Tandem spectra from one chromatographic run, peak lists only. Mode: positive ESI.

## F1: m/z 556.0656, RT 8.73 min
m (5-20%): 302.2040, 283.2673, 371.2318, 279.1946, 505.2279
s (20-50%): 553.4075, 233.1696, 244.1655, 215.1475, 81.0311, 553.3381, 554.4132, 291.2107, 265.2458, 273.1866
vs (above 50% of base peak): 117.0885, 175.1336, 186.1266

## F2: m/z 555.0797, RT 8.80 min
m (5-20%): 81.0312, 244.1665, 196.1401, 137.1066, 389.2487, 157.0990, 146.1138, 118.0935, 291.2128, 133.0831, 553.2903, 371.2366, 219.1752
s (20-50%): 186.1242, 215.1469, 233.1743
vs (above 50% of base peak): 117.0896, 175.1319

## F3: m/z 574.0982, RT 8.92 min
m (5-20%): 572.0259, 186.1260, 571.4290, 278.2556, 195.8042, 331.2193, 302.7123, 491.2330, 146.1111, 563.3629, 176.1297, 177.1148, 290.6816
s (20-50%): 233.1721, 215.1489
vs (above 50% of base peak): 117.0897, 175.1324, 81.0288

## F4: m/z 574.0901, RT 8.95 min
m (5-20%): 389.2561, 87.0444, 429.2816, 176.1362, 487.3133, 118.0896, 258.2060, 572.0413, 273.6997, 403.3817, 133.0838, 270.2581
s (20-50%): 233.1689, 215.1488, 186.1213, 115.0724
vs (above 50% of base peak): 175.1309, 117.0902

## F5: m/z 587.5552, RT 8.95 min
m (5-20%): 175.1349, 291.2115, 531.2456, 496.8255, 586.0522, 311.2921, 219.1761, 115.1092, 206.1473, 117.0922, 190.0748, 228.1565, 247.1714, 371.9609, 585.4224, 520.5038, 208.1386
vs (above 50% of base peak): 587.5494

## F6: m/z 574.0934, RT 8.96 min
m (5-20%): 221.1578, 137.1048, 176.1343, 108.0869, 505.3290, 276.1908, 291.2209, 571.3091, 253.1730, 204.1567
s (20-50%): 81.0298, 244.1709, 186.1304, 215.1477, 233.1722, 157.1071
vs (above 50% of base peak): 117.0897, 175.1319

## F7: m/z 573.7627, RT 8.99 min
m (5-20%): 118.0912, 99.0786, 176.1328, 350.2587, 311.2899, 349.2581, 157.1199, 204.1522
s (20-50%): 81.0292, 233.1718, 115.0740, 527.3508, 186.1239, 291.2170, 244.1657
vs (above 50% of base peak): 117.0900, 175.1344, 215.1446

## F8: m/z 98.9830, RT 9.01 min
m (5-20%): 87.0036
vs (above 50% of base peak): 98.9841

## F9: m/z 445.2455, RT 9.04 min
w (below 5%): 399.1898, 400.2469, 191.0745
m (5-20%): 399.2319, 177.0303, 327.2650, 143.1059, 403.8349, 345.1433, 91.0549, 167.0543, 429.2964, 239.0914, 302.1365, 165.0530
s (20-50%): 443.2956, 443.3334
vs (above 50% of base peak): 445.2422

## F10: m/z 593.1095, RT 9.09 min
m (5-20%): 81.0302, 311.3113, 146.1132, 87.0435, 186.1244, 309.3309, 327.3398, 234.1884, 389.2448, 591.3792, 591.5812, 355.0633
s (20-50%): 310.3152, 273.1945, 215.1448, 589.5481
vs (above 50% of base peak): 117.0900, 175.1315

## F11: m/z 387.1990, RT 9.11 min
m (5-20%): 339.3254, 385.3426, 147.1226, 385.2885, 268.2552, 116.9943, 227.1780, 385.2221, 369.0691, 163.9638, 342.1801, 340.3545, 247.0132, 327.0073
s (20-50%): 385.2524, 341.1954
vs (above 50% of base peak): 387.1964

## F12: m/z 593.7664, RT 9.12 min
m (5-20%): 291.2193, 81.0310, 273.1879, 204.1496, 264.2669, 190.1254, 313.2026, 377.1016, 487.3235, 590.4214, 186.1245, 328.3401, 108.0827
s (20-50%): 175.1331, 310.3094, 233.1727, 87.0450
vs (above 50% of base peak): 117.0898

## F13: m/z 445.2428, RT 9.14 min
w (below 5%): 205.1212
m (5-20%): 399.2321, 205.1856, 359.1122, 268.2068, 95.0830, 279.2288, 276.2800, 226.1149, 277.0854, 442.4458, 159.1165, 187.0384
s (20-50%): 443.2865
vs (above 50% of base peak): 445.2415, 443.3347

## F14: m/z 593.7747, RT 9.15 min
m (5-20%): 311.3110, 81.0299, 282.2799, 99.0806, 291.2132, 204.1539, 157.1095, 590.4043, 255.1581
s (20-50%): 310.3112, 186.1259, 215.1438, 118.0947, 108.0853, 233.1724, 87.0420
vs (above 50% of base peak): 117.0894, 175.1331

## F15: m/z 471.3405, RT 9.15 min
vs (above 50% of base peak): 395.2542, 249.1104, 385.3638, 231.2140, 137.1354, 228.1919, 191.1374, 367.1396, 369.2268, 468.3804, 234.2290, 410.4218, 468.4161, 469.3312, 98.9804, 135.1157, 255.0587, 468.4422

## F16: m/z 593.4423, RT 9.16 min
m (5-20%): 118.0895, 157.1201, 331.2138, 389.2465, 234.1747, 204.1543, 503.3304
s (20-50%): 233.1762, 215.1431, 81.0316, 310.3118, 99.0790, 291.2177, 108.0852, 244.1649
vs (above 50% of base peak): 117.0894, 175.1310, 186.1246

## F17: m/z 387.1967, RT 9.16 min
w (below 5%): 175.1242
m (5-20%): 341.1825, 385.2541, 342.2013, 385.2775, 385.3407, 257.2320, 137.0941, 116.0423, 384.4197, 271.1200, 254.0280, 229.1959, 343.1591, 213.1659, 369.3875, 385.2110
vs (above 50% of base peak): 387.1999

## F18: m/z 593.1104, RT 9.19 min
m (5-20%): 291.2204, 166.1300, 302.2035, 99.0794, 311.3160, 101.0949, 204.1550, 545.3687, 299.0693
s (20-50%): 215.1477, 81.0303, 186.1209, 233.1753, 264.2703, 310.3108, 447.3043
vs (above 50% of base peak): 117.0904, 175.1334

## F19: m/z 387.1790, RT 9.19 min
m (5-20%): 144.1253, 293.0833, 385.1491, 341.3233, 341.1909
s (20-50%): 339.3457, 342.1938, 338.3378, 207.1263, 133.0986, 237.2334, 121.0995
vs (above 50% of base peak): 385.2553, 385.2893

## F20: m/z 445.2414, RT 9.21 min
m (5-20%): 399.2376, 437.8605, 390.3255, 443.2873, 141.1613, 364.1646, 443.4307, 175.1292, 180.9606, 173.0451, 190.0514, 205.1881, 249.1792, 139.0749, 117.0885
vs (above 50% of base peak): 445.2441, 149.0242, 443.3339

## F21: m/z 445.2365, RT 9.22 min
m (5-20%): 149.0224, 399.2281, 341.1907, 341.0152, 165.0916, 412.3282, 298.3210, 107.9635, 187.0781, 415.3668, 209.0120, 256.1027, 179.1098, 141.1657, 166.0918
s (20-50%): 443.2848
vs (above 50% of base peak): 445.2419, 443.3374

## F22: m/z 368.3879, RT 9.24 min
m (5-20%): 183.1861, 130.1661, 303.3263, 184.1752, 84.0863, 168.0634, 355.0724, 161.1301, 281.2012, 257.2587, 349.3141, 350.2082, 212.2023, 349.2555
vs (above 50% of base peak): 368.3881

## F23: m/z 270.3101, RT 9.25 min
m (5-20%): 165.1670, 253.0788, 100.1141, 268.2593
vs (above 50% of base peak): 270.3141

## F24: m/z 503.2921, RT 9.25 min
s (20-50%): 101.0983, 399.2398, 183.1158, 501.5204, 281.8076, 455.3269, 284.2430, 295.0699, 341.1919, 305.1385, 427.2582, 270.8904, 501.3528, 306.0814, 501.2218
vs (above 50% of base peak): 457.2827, 501.2932, 459.2874

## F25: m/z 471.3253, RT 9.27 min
m (5-20%): 122.0620, 469.4439, 469.5592, 165.0925, 469.2461, 262.8312, 311.3047, 80.9703, 469.3100, 289.2813, 161.1316, 468.4117, 303.0878, 123.1184, 125.1211, 435.2341, 107.9618
vs (above 50% of base peak): 471.3276

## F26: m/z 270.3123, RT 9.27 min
m (5-20%): 121.0972, 205.0908, 227.2601, 227.1398, 233.2238, 105.0430
vs (above 50% of base peak): 270.3141

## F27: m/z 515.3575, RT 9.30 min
m (5-20%): 513.5076, 190.9041, 513.3391, 323.1504, 513.4188, 347.1794, 311.2914, 270.1692, 116.9917, 170.9978, 209.1158, 513.2644, 290.8167, 375.1354, 133.0854
s (20-50%): 84.0430, 98.9845
vs (above 50% of base peak): 515.3575

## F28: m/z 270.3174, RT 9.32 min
m (5-20%): 123.0814, 214.1145, 216.1205, 114.0542, 113.0926, 151.0774
vs (above 50% of base peak): 270.3141

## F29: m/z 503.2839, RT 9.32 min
m (5-20%): 501.3203, 457.2888, 501.3413, 180.1026, 501.3804, 188.1223, 359.1820, 90.0946, 125.0583, 500.4944, 501.5332, 165.0933, 457.8343, 501.1178, 501.5081, 384.2806, 477.9373
vs (above 50% of base peak): 503.2780

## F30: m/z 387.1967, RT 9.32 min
w (below 5%): 341.1963, 149.1299, 190.9068, 283.1534, 284.8087, 385.1405, 203.1731, 369.3880, 342.1916, 370.1507
m (5-20%): 385.2581
vs (above 50% of base peak): 387.1982

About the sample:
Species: Homo sapiens
Acquired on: maXis impact HD
Study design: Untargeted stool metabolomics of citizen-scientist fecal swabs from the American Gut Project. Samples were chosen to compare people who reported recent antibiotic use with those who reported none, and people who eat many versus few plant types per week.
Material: stool (fecal swab)
Method: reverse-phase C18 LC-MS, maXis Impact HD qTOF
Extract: 90% ethanol-water
Title: American Gut Phase 1 - Metabolomics
